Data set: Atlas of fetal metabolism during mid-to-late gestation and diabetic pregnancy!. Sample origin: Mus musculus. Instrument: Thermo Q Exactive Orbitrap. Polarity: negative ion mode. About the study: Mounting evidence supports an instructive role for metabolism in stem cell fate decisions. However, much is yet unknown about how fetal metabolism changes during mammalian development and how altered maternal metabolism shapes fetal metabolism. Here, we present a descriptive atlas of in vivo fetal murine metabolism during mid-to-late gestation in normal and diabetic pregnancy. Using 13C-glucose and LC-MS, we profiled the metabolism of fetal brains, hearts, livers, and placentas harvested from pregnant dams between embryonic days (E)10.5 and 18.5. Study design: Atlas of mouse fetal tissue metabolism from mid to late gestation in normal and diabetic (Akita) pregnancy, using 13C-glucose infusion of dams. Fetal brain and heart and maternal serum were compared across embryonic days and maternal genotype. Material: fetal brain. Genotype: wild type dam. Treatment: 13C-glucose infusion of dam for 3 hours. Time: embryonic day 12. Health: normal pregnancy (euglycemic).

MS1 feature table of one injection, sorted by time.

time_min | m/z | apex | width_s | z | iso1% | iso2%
4.51 | 339.1212 | 2.3e4 | 28 | - | - | -
4.51 | 256.0926 | 2.2e4 | 44 | - | - | -
4.51 | 184.0710 | 1.6e4 | 16 | - | - | -
4.56 | 235.9522 | 1.7e5 | 19 | - | - | -
4.56 | 176.0548 | 1.6e5 | 31 | 1 | 16 | -
4.56 | 281.0977 | 1.3e5 | 12 | - | - | -
4.56 | 236.9785 | 1.2e5 | 19 | - | - | -
4.56 | 273.0751 | 1.1e5 | 22 | - | - | -
4.56 | 280.0773 | 9.6e4 | 16 | - | - | -
4.56 | 220.0915 | 8.9e4 | 28 | - | - | -
4.56 | 183.0294 | 8.3e4 | 66 | - | - | -
4.56 | 130.1249 | 6.6e4 | 31 | - | - | -
4.56 | 444.1966 | 4.3e4 | 28 | - | - | -
4.56 | 213.0114 | 4.2e4 | 18 | - | - | -
4.56 | 251.0305 | 3.2e4 | 15 | - | - | -
4.56 | 101.9792 | 3.1e4 | 22 | - | - | -
4.56 | 196.0713 | 3.1e4 | 35 | - | - | -
4.56 | 267.0819 | 3.0e4 | 19 | - | - | -
4.56 | 200.0509 | 3.0e4 | 12 | - | - | -
4.56 | 184.9509 | 2.9e4 | 56 | - | - | -
4.56 | 256.0659 | 2.8e4 | 18 | - | - | -
4.56 | 342.1134 | 2.8e4 | 12 | - | - | -
4.56 | 283.0874 | 2.3e4 | 12 | - | - | -
4.56 | 467.2220 | 1.8e4 | 12 | - | - | -
4.56 | 200.0014 | 1.5e4 | 47 | - | - | -
4.61 | 152.0082 | 1.1e5 | 28 | - | - | -
4.61 | 533.2258 | 7.5e4 | 47 | 1 | 26 | -
4.61 | 348.0895 | 7.4e4 | 38 | - | - | -
4.61 | 236.0034 | 6.7e4 | 40 | - | - | -
4.61 | 300.1186 | 6.2e4 | 25 | - | - | -
4.61 | 89.0359 | 4.2e4 | 38 | - | - | -
4.61 | 136.0057 | 4.1e4 | 34 | - | - | -
4.61 | 311.1082 | 1.7e4 | 19 | - | - | -
4.66 | 158.1169 | 2.3e5 | 34 | 1 | 13 | 20
4.66 | 264.1077 | 2.1e5 | 38 | 1 | 16 | 20
4.66 | 130.1012 | 8.6e4 | 31 | - | - | -
4.66 | 250.0668 | 7.7e4 | 19 | - | - | -
4.66 | 123.9870 | 2.9e4 | 25 | - | - | -
4.66 | 130.0656 | 2.7e4 | 25 | - | - | -
4.66 | 142.9944 | 2.5e4 | 44 | - | - | -
4.66 | 151.0245 | 2.4e4 | 19 | - | - | -
4.66 | 286.0895 | 2.1e4 | 35 | - | - | -
4.66 | 130.1067 | 1.9e4 | 16 | - | - | -
4.66 | 236.0509 | 1.7e4 | 12 | - | - | -
4.72 | 112.0136 | 1.0e5 | 28 | - | - | -
4.72 | 131.0081 | 6.9e4 | 28 | - | - | -
4.72 | 184.0964 | 5.1e4 | 37 | - | - | -
4.72 | 207.0244 | 3.0e4 | 16 | - | - | -
4.72 | 130.0129 | 2.5e4 | 34 | - | - | -
4.72 | 150.0156 | 2.5e4 | 34 | - | - | -
4.72 | 418.1811 | 2.4e4 | 56 | - | - | -
4.72 | 128.0491 | 2.2e4 | 31 | - | - | -
4.72 | 261.1482 | 1.2e4 | 19 | - | - | -
4.76 | 253.0487 | 8.1e4 | 31 | - | - | -
4.76 | 144.9737 | 7.8e4 | 141 | - | - | -
4.76 | 390.1322 | 6.4e4 | 38 | - | - | -
4.76 | 179.0652 | 4.5e4 | 35 | - | - | -
4.76 | 220.1176 | 4.1e4 | 35 | - | - | -
4.76 | 229.0064 | 2.5e4 | 22 | - | - | -
4.76 | 182.9975 | 2.5e4 | 35 | - | - | -
4.76 | 162.0756 | 2.4e4 | 25 | - | - | -
4.76 | 127.0496 | 2.3e4 | 66 | - | - | -
4.76 | 211.1074 | 2.1e4 | 50 | - | - | -
4.76 | 381.1867 | 2.1e4 | 16 | - | - | -
4.76 | 130.0759 | 2.0e4 | 19 | - | - | -
4.76 | 130.0933 | 1.8e4 | 31 | - | - | -
4.76 | 178.0621 | 1.3e4 | 22 | - | - | -
4.82 | 209.0399 | 1.0e5 | 25 | 1 | 15 | -
4.82 | 195.0428 | 8.5e4 | 28 | - | - | -
4.82 | 283.1321 | 4.7e4 | 28 | - | - | -
4.82 | 317.0990 | 4.4e4 | 31 | - | - | -
4.82 | 342.1217 | 3.9e4 | 13 | - | - | -
4.82 | 233.0199 | 3.9e4 | 19 | - | - | -
4.82 | 148.0230 | 3.2e4 | 25 | - | - | -
4.82 | 146.0492 | 3.0e4 | 19 | - | - | -
4.82 | 146.0902 | 2.8e4 | 28 | - | - | -
4.82 | 165.0751 | 2.4e4 | 22 | - | - | -
4.82 | 138.9859 | 2.1e4 | 34 | - | - | -
4.82 | 163.0708 | 2.0e4 | 16 | - | - | -
4.82 | 146.0679 | 1.8e4 | 19 | - | - | -
4.82 | 248.1126 | 1.8e4 | 19 | - | - | -
4.82 | 266.0883 | 1.6e4 | 19 | - | - | -
4.82 | 198.0530 | 1.6e4 | 16 | - | - | -
4.82 | 212.0582 | 1.4e4 | 16 | - | - | -
4.82 | 134.9714 | 1.4e4 | 19 | - | - | -
4.82 | 355.1161 | 1.3e4 | 22 | - | - | -
4.87 | 150.0378 | 1.6e5 | 22 | - | - | -
4.87 | 296.0720 | 7.9e4 | 25 | - | - | -
4.87 | 95.0234 | 7.4e4 | 28 | - | - | -
4.87 | 231.0220 | 6.8e4 | 22 | - | - | -
4.87 | 168.0262 | 5.5e4 | 22 | - | - | -
4.87 | 188.0347 | 5.3e4 | 22 | - | - | -
4.87 | 82.0282 | 5.2e4 | 31 | - | - | -
4.87 | 291.0820 | 5.2e4 | 22 | - | - | -
4.87 | 104.0337 | 5.1e4 | 25 | - | - | -
4.87 | 322.0073 | 4.3e4 | 25 | - | - | -
4.87 | 266.0617 | 4.1e4 | 28 | - | - | -
4.87 | 100.0388 | 4.0e4 | 28 | - | - | -
4.87 | 134.0806 | 4.0e4 | 31 | - | - | -
4.87 | 244.0303 | 3.8e4 | 19 | - | - | -
4.87 | 148.0621 | 3.8e4 | 16 | - | - | -
4.87 | 265.1215 | 2.9e4 | 13 | - | - | -
4.87 | 316.1385 | 2.9e4 | 63 | - | - | -
4.87 | 148.0359 | 2.8e4 | 13 | - | - | -
4.87 | 232.0248 | 2.8e4 | 19 | - | - | -
4.87 | 147.0413 | 2.5e4 | 19 | - | - | -
4.87 | 274.0797 | 2.3e4 | 34 | - | - | -
4.87 | 268.0579 | 2.0e4 | 16 | - | - | -
4.87 | 144.0475 | 1.9e4 | 19 | - | - | -
4.87 | 148.0905 | 1.9e4 | 16 | - | - | -
4.87 | 86.0231 | 1.8e4 | 119 | - | - | -
4.87 | 154.0604 | 1.8e4 | 31 | - | - | -
4.92 | 119.0333 | 2.5e5 | 59 | - | - | -
4.92 | 74.0232 | 1.4e5 | 25 | - | - | -
4.92 | 267.0723 | 9.4e4 | 31 | 1 | 17 | -
4.92 | 293.0978 | 8.7e4 | 19 | - | - | -
4.92 | 192.0318 | 8.2e4 | 47 | - | - | -
4.92 | 146.0640 | 8.1e4 | 16 | - | - | -
4.92 | 146.0394 | 5.4e4 | 22 | - | - | -
4.92 | 182.0112 | 4.0e4 | 28 | - | - | -
4.92 | 134.0264 | 2.9e4 | 19 | - | - | -
4.92 | 291.1372 | 2.8e4 | 22 | - | - | -
4.92 | 237.0537 | 2.7e4 | 34 | - | - | -
4.92 | 406.1964 | 2.5e4 | 16 | - | - | -
4.92 | 317.9937 | 2.4e4 | 25 | - | - | -
4.92 | 143.0445 | 2.4e4 | 19 | - | - | -
4.92 | 357.1322 | 2.3e4 | 25 | - | - | -
4.92 | 147.9947 | 2.3e4 | 16 | - | - | -
4.92 | 380.1292 | 2.3e4 | 13 | - | - | -
4.92 | 185.0552 | 1.8e4 | 57 | - | - | -
4.92 | 148.0375 | 1.8e4 | 19 | - | - | -
4.92 | 203.0904 | 1.5e4 | 12 | - | - | -
4.92 | 288.0576 | 1.5e4 | 25 | - | - | -
4.92 | 94.9758 | 1.3e4 | 19 | - | - | -
4.98 | 203.0658 | 1.6e5 | 25 | 1 | 11 | -
4.98 | 320.1599 | 1.3e5 | 15 | - | - | -
4.98 | 126.9033 | 9.4e4 | 25 | - | - | -
4.98 | 182.8965 | 8.0e4 | 37 | - | - | -
4.98 | 145.9971 | 5.3e4 | 25 | - | - | -
4.98 | 320.0095 | 4.6e4 | 25 | - | - | -
4.98 | 209.0224 | 4.4e4 | 22 | - | - | -
4.98 | 182.9460 | 3.4e4 | 72 | - | - | -
4.98 | 176.0006 | 2.0e4 | 19 | - | - | -
4.98 | 94.9544 | 1.9e4 | 79 | - | - | -
4.98 | 244.1177 | 1.8e4 | 72 | - | - | -
4.98 | 179.0196 | 1.5e4 | 12 | - | - | -
5.03 | 185.0204 | 2.5e5 | 25 | - | - | -
5.03 | 337.0427 | 1.5e5 | 28 | 1 | 18 | -
5.03 | 225.0631 | 1.4e5 | 25 | 1 | 22 | -
5.03 | 182.0554 | 6.3e4 | 19 | - | - | -
5.03 | 414.1684 | 6.1e4 | 25 | - | - | -
5.03 | 171.0397 | 2.4e4 | 47 | - | - | -
5.03 | 94.9913 | 2.4e4 | 34 | - | - | -
5.03 | 116.0488 | 1.6e4 | 25 | - | - | -
5.03 | 141.0653 | 1.5e4 | 12 | - | - | -
5.03 | 177.0391 | 1.5e4 | 28 | - | - | -
5.03 | 271.0811 | 1.4e4 | 12 | - | - | -
5.08 | 155.0445 | 1.1e5 | 22 | - | - | -
5.08 | 180.0319 | 3.8e4 | 22 | - | - | -
5.08 | 284.0141 | 3.0e4 | 15 | - | - | -
5.08 | 158.0443 | 3.0e4 | 22 | - | - | -
5.08 | 368.0710 | 2.9e4 | 15 | - | - | -
5.08 | 199.0961 | 2.1e4 | 125 | - | - | -
5.13 | 122.9741 | 2.4e5 | 72 | - | - | -
5.13 | 344.0735 | 2.4e5 | 18 | 1 | 12 | -
5.13 | 259.1287 | 1.5e5 | 34 | - | - | -
5.13 | 346.0891 | 1.4e5 | 15 | - | - | -
5.13 | 199.0702 | 1.1e5 | 38 | - | - | -
5.13 | 136.0387 | 1.0e5 | 31 | - | - | -
5.13 | 102.0180 | 1.0e5 | 34 | - | - | -
5.13 | 403.1103 | 7.9e4 | 15 | - | - | -
5.13 | 161.0074 | 6.9e4 | 34 | - | - | -
5.13 | 199.0554 | 6.8e4 | 22 | - | - | -
5.13 | 433.1207 | 6.4e4 | 18 | - | - | -
5.13 | 316.1151 | 5.8e4 | 18 | - | - | -
5.13 | 302.0137 | 5.4e4 | 28 | - | - | -
5.13 | 404.1655 | 4.0e4 | 47 | - | - | -
5.13 | 298.1283 | 3.8e4 | 31 | - | - | -
5.13 | 242.0421 | 3.5e4 | 25 | - | - | -
5.13 | 338.0715 | 3.0e4 | 15 | - | - | -
5.13 | 437.1671 | 3.0e4 | 22 | - | - | -
5.13 | 220.1454 | 1.9e4 | 170 | - | - | -
5.13 | 347.0166 | 1.5e4 | 22 | - | - | -
5.18 | 225.0326 | 1.0e5 | 28 | - | - | -
5.18 | 80.9727 | 8.1e4 | 25 | - | - | -
5.18 | 99.0068 | 7.7e4 | 18 | - | - | -
5.18 | 389.0835 | 6.6e4 | 15 | - | - | -
5.18 | 420.1257 | 6.2e4 | 31 | - | - | -
5.18 | 390.0785 | 5.7e4 | 28 | - | - | -
5.18 | 325.0347 | 5.2e4 | 19 | - | - | -
5.18 | 223.0444 | 3.9e4 | 25 | - | - | -
5.18 | 78.9570 | 3.4e4 | 28 | - | - | -
5.18 | 434.1577 | 3.4e4 | 31 | - | - | -
5.18 | 537.0864 | 2.8e4 | 12 | - | - | -
5.18 | 106.9420 | 2.8e4 | 112 | - | - | -
5.18 | 406.0707 | 2.7e4 | 13 | - | - | -
5.18 | 385.0652 | 2.4e4 | 12 | - | - | -
5.18 | 224.0364 | 2.3e4 | 25 | - | - | -
5.18 | 398.9921 | 1.8e4 | 13 | - | - | -
5.18 | 80.0101 | 1.7e4 | 135 | - | - | -
5.18 | 459.1728 | 1.5e4 | 12 | - | - | -
5.18 | 215.0657 | 1.3e4 | 44 | - | - | -
5.23 | 410.1236 | 2.6e5 | 31 | 1 | 16 | -
5.23 | 157.0238 | 2.3e5 | 31 | - | - | -
5.23 | 199.0649 | 2.3e5 | 25 | - | - | -
5.23 | 303.0100 | 2.0e5 | 31 | - | - | -
5.23 | 182.9876 | 1.1e5 | 34 | - | - | -
5.23 | 407.0666 | 1.1e5 | 19 | - | - | -
5.23 | 199.0439 | 9.2e4 | 34 | - | - | -
5.23 | 158.0272 | 8.7e4 | 28 | - | - | -
5.23 | 380.9869 | 7.4e4 | 38 | - | - | -
5.23 | 293.1132 | 7.1e4 | 28 | - | - | -
5.23 | 357.0687 | 6.7e4 | 16 | 1 | 33 | -
5.23 | 199.0109 | 5.5e4 | 28 | - | - | -
5.23 | 187.0594 | 4.5e4 | 44 | - | - | -
5.23 | 129.0007 | 3.8e4 | 13 | - | - | -
5.23 | 477.0578 | 3.7e4 | 16 | - | - | -
5.23 | 503.0541 | 3.0e4 | 22 | - | - | -
5.23 | 632.1486 | 2.8e4 | 22 | - | - | -
5.23 | 437.0367 | 2.7e4 | 22 | - | - | -
5.23 | 217.1069 | 2.1e4 | 31 | - | - | -
5.23 | 253.2160 | 1.8e4 | 34 | - | - | -
5.23 | 379.9907 | 1.8e4 | 37 | - | - | -
5.23 | 324.9919 | 1.8e4 | 25 | - | - | -
5.23 | 323.0192 | 1.7e4 | 13 | - | - | -
5.23 | 514.0964 | 1.6e4 | 25 | - | - | -
5.23 | 76.0105 | 1.2e4 | 31 | - | - | -
5.29 | 399.0492 | 1.2e5 | 19 | - | - | -
5.29 | 265.0083 | 8.5e4 | 31 | - | - | -
5.29 | 317.0168 | 6.6e4 | 19 | - | - | -
5.29 | 621.1070 | 5.9e4 | 19 | - | - | -
5.29 | 113.0340 | 5.4e4 | 31 | - | - | -
5.29 | 159.0306 | 4.1e4 | 25 | - | - | -
5.29 | 315.0011 | 4.1e4 | 25 | - | - | -
5.29 | 610.1670 | 3.6e4 | 19 | - | - | -
5.29 | 429.0481 | 3.3e4 | 22 | - | - | -
5.29 | 121.0490 | 3.2e4 | 28 | - | - | -
5.29 | 422.1416 | 2.8e4 | 19 | - | - | -
5.29 | 643.0886 | 2.3e4 | 16 | - | - | -
5.29 | 365.0344 | 2.3e4 | 44 | - | - | -
5.29 | 94.9821 | 1.7e4 | 72 | - | - | -
5.29 | 305.0005 | 1.7e4 | 22 | - | - | -
5.29 | 254.9938 | 1.5e4 | 25 | - | - | -
5.34 | 99.0069 | 1.8e5 | 35 | - | - | -
5.34 | 190.9892 | 1.6e5 | 28 | - | - | -
5.34 | 191.0879 | 1.1e5 | 35 | - | - | -
5.34 | 129.0016 | 7.9e4 | 32 | - | - | -
5.34 | 413.0446 | 6.9e4 | 19 | - | - | -
5.34 | 390.0346 | 6.5e4 | 16 | - | - | -
5.34 | 519.2216 | 6.4e4 | 28 | - | - | -
5.34 | 261.0047 | 5.7e4 | 25 | - | - | -
5.34 | 129.0566 | 5.4e4 | 35 | - | - | -
5.34 | 443.0444 | 5.4e4 | 28 | - | - | -
5.34 | 191.0534 | 4.9e4 | 19 | - | - | -
5.34 | 388.0795 | 4.8e4 | 34 | - | - | -
5.34 | 381.0293 | 4.8e4 | 22 | - | - | -
5.34 | 199.0741 | 4.8e4 | 28 | - | - | -
5.34 | 363.1045 | 4.4e4 | 28 | - | - | -
5.34 | 217.0144 | 4.4e4 | 25 | - | - | -
5.34 | 236.9920 | 3.8e4 | 31 | - | - | -
5.34 | 373.1001 | 3.2e4 | 22 | - | - | -
5.34 | 191.0366 | 3.1e4 | 28 | - | - | -
5.34 | 349.0501 | 2.4e4 | 16 | - | - | -
5.34 | 191.0324 | 2.3e4 | 32 | - | - | -
5.34 | 286.9901 | 1.9e4 | 22 | - | - | -
5.34 | 129.0073 | 1.8e4 | 22 | - | - | -
5.34 | 219.0759 | 1.7e4 | 19 | - | - | -
5.34 | 203.0291 | 1.6e4 | 13 | - | - | -
5.34 | 127.0132 | 1.5e4 | 44 | - | - | -
5.34 | 173.0245 | 1.4e4 | 19 | - | - | -
5.39 | 198.9637 | 6.2e4 | 28 | - | - | -
5.39 | 213.0002 | 6.0e4 | 28 | - | - | -
5.39 | 199.1126 | 6.0e4 | 41 | - | - | -
5.39 | 261.0109 | 5.5e4 | 31 | - | - | -
5.39 | 412.1077 | 4.5e4 | 32 | - | - | -
5.39 | 450.9461 | 2.8e4 | 38 | - | - | -
5.39 | 279.0973 | 2.3e4 | 32 | - | - | -
5.39 | 405.0265 | 2.2e4 | 16 | - | - | -
5.39 | 164.9534 | 2.2e4 | 119 | - | - | -
5.39 | 127.0384 | 1.8e4 | 69 | - | - | -
5.44 | 146.0805 | 2.0e5 | 28 | - | - | -
5.44 | 242.0769 | 1.2e5 | 25 | - | - | -
5.44 | 363.0725 | 5.2e4 | 22 | - | - | -
5.44 | 190.9502 | 4.8e4 | 44 | - | - | -
5.44 | 116.0557 | 4.3e4 | 25 | - | - | -
5.44 | 438.1359 | 3.7e4 | 25 | - | - | -
5.44 | 402.1055 | 3.6e4 | 32 | - | - | -
5.44 | 129.0219 | 3.3e4 | 28 | - | - | -
5.44 | 393.1149 | 3.1e4 | 25 | - | - | -
5.44 | 433.1918 | 2.6e4 | 25 | - | - | -
5.44 | 326.9823 | 2.0e4 | 25 | - | - | -
5.44 | 393.0818 | 1.8e4 | 16 | - | - | -
5.44 | 343.0515 | 1.3e4 | 13 | - | - | -
5.49 | 173.0551 | 2.3e5 | 32 | 1 | 10 | -
5.49 | 443.1051 | 2.0e5 | 19 | 1 | 17 | -
5.49 | 293.9959 | 1.8e5 | 47 | - | - | -
5.49 | 191.0487 | 1.3e5 | 13 | - | - | -
5.49 | 371.9727 | 1.0e5 | 44 | - | - | -
5.49 | 435.0870 | 9.7e4 | 25 | 1 | 21 | -
5.49 | 129.0332 | 6.5e4 | 38 | - | - | -
5.49 | 127.0747 | 4.5e4 | 41 | - | - | -
5.49 | 191.0298 | 4.4e4 | 35 | - | - | -
5.49 | 450.9781 | 3.8e4 | 34 | - | - | -
5.49 | 190.9815 | 3.3e4 | 28 | - | - | -
5.49 | 190.9856 | 3.0e4 | 35 | - | - | -
5.49 | 128.9798 | 2.8e4 | 32 | - | - | -
5.49 | 430.1182 | 2.5e4 | 22 | - | - | -
5.49 | 93.0435 | 2.2e4 | 22 | - | - | -
5.49 | 239.5655 | 2.1e4 | 16 | - | - | -
5.49 | 250.9853 | 1.8e4 | 25 | - | - | -
5.49 | 251.0023 | 1.4e4 | 35 | - | - | -
5.49 | 223.0269 | 1.4e4 | 22 | - | - | -
5.55 | 376.1166 | 1.6e5 | 25 | 1 | 16 | -
5.55 | 182.9549 | 9.2e4 | 211 | - | - | -
5.55 | 433.1208 | 7.2e4 | 22 | - | - | -
5.55 | 238.0921 | 5.1e4 | 32 | - | - | -
5.55 | 184.9512 | 3.0e4 | 160 | - | - | -
5.55 | 185.0554 | 2.1e4 | 35 | - | - | -
5.55 | 174.9761 | 1.7e4 | 13 | - | - | -
5.60 | 425.1031 | 1.2e5 | 19 | 1 | 18 | -
5.60 | 364.9832 | 7.3e4 | 35 | - | - | -
5.60 | 171.0760 | 5.3e4 | 35 | - | - | -
5.60 | 116.1032 | 4.1e4 | 22 | - | - | -
5.60 | 153.0288 | 3.6e4 | 25 | - | - | -
5.60 | 148.0613 | 2.9e4 | 25 | - | - | -
5.60 | 166.0777 | 2.4e4 | 47 | - | - | -
5.60 | 215.0461 | 2.2e4 | 38 | - | - | -
5.60 | 290.0869 | 2.1e4 | 50 | - | - | -
5.60 | 442.9597 | 1.7e4 | 22 | - | - | -
5.60 | 252.9930 | 1.7e4 | 25 | - | - | -
5.60 | 214.1072 | 1.5e4 | 19 | - | - | -
5.65 | 128.0700 | 1.4e5 | 28 | - | - | -
5.65 | 192.0863 | 1.1e5 | 25 | - | - | -
5.65 | 151.0244 | 8.9e4 | 32 | - | - | -
5.65 | 265.0430 | 4.1e4 | 25 | - | - | -
5.65 | 188.9377 | 2.9e4 | 47 | - | - | -
5.65 | 290.0279 | 2.7e4 | 28 | - | - | -
5.65 | 455.0949 | 2.4e4 | 19 | - | - | -
5.65 | 194.9386 | 1.9e4 | 22 | - | - | -
5.65 | 480.1378 | 1.9e4 | 13 | - | - | -
5.65 | 215.0219 | 1.8e4 | 19 | - | - | -
5.65 | 138.9398 | 1.6e4 | 16 | - | - | -
5.65 | 257.9234 | 1.3e4 | 22 | - | - | -
5.65 | 206.9485 | 1.2e4 | 13 | - | - | -
5.71 | 233.0766 | 2.1e5 | 28 | 1 | 15 | -
5.71 | 168.0763 | 2.1e5 | 25 | 1 | 9 | 9
5.71 | 182.9903 | 1.1e5 | 41 | - | - | -
5.71 | 784.1466 | 1.0e5 | 25 | 1 | 30 | -
5.71 | 250.0354 | 8.9e4 | 44 | - | - | -
5.71 | 182.9377 | 8.0e4 | 41 | - | - | -
5.71 | 150.0405 | 7.6e4 | 28 | - | - | -
5.71 | 116.0836 | 6.1e4 | 28 | - | - | -
5.71 | 122.9659 | 5.9e4 | 50 | - | - | -
5.71 | 190.9916 | 5.6e4 | 22 | - | - | -
5.71 | 391.5696 | 4.4e4 | 22 | - | - | -
5.71 | 298.9121 | 3.2e4 | 38 | - | - | -
5.71 | 182.9297 | 3.2e4 | 107 | - | - | -
5.71 | 302.1344 | 3.1e4 | 25 | - | - | -
5.71 | 129.0025 | 2.9e4 | 35 | - | - | -
5.71 | 166.9558 | 2.2e4 | 56 | - | - | -
5.71 | 140.9765 | 1.9e4 | 41 | - | - | -
5.71 | 306.0565 | 1.8e4 | 19 | - | - | -
5.71 | 125.0339 | 1.5e4 | 22 | - | - | -
5.71 | 94.9821 | 1.5e4 | 50 | - | - | -
5.71 | 426.0203 | 1.2e4 | 22 | - | - | -
5.76 | 149.0438 | 2.5e5 | 32 | - | - | -
5.76 | 206.0655 | 1.5e5 | 22 | 1 | 17 | -
5.76 | 143.0445 | 1.0e5 | 28 | - | - | -
5.76 | 184.9664 | 6.1e4 | 101 | - | - | -
5.76 | 296.0722 | 5.6e4 | 28 | - | - | -
5.76 | 207.0496 | 4.4e4 | 38 | - | - | -
5.76 | 342.0416 | 2.2e4 | 16 | - | - | -
5.76 | 217.0705 | 2.0e4 | 57 | - | - | -
5.76 | 133.0320 | 1.9e4 | 28 | - | - | -
5.76 | 184.9680 | 1.9e4 | 76 | - | - | -
5.76 | 313.0026 | 1.6e4 | 28 | - | - | -
5.81 | 179.0546 | 2.7e5 | 31 | 1 | 10 | -
5.81 | 165.0752 | 2.5e5 | 25 | - | - | -
5.81 | 192.0497 | 1.5e5 | 22 | - | - | -
5.81 | 140.9846 | 1.3e5 | 78 | - | - | -
5.81 | 218.0292 | 9.5e4 | 28 | - | - | -
5.81 | 189.0751 | 6.3e4 | 41 | - | - | -
5.81 | 182.8988 | 6.1e4 | 66 | - | - | -
5.81 | 225.0538 | 5.6e4 | 31 | - | - | -
5.81 | 154.9456 | 4.7e4 | 41 | - | - | -
5.81 | 145.0602 | 4.1e4 | 28 | - | - | -
5.81 | 288.0202 | 3.9e4 | 22 | - | - | -
5.81 | 232.9232 | 3.8e4 | 38 | - | - | -
5.81 | 173.9561 | 3.7e4 | 38 | - | - | -
5.81 | 420.1426 | 3.7e4 | 32 | - | - | -
5.81 | 196.0273 | 3.6e4 | 31 | - | - | -
5.81 | 343.0617 | 3.3e4 | 31 | - | - | -
5.81 | 215.0549 | 3.2e4 | 47 | - | - | -
5.81 | 209.0754 | 2.8e4 | 16 | - | - | -
5.81 | 134.9714 | 2.4e4 | 38 | - | - | -
5.81 | 238.0295 | 2.3e4 | 16 | - | - | -
5.81 | 205.0812 | 2.1e4 | 22 | - | - | -
5.81 | 220.9350 | 1.9e4 | 47 | - | - | -
5.81 | 229.0703 | 1.8e4 | 94 | - | - | -
5.81 | 304.9796 | 1.6e4 | 13 | - | - | -
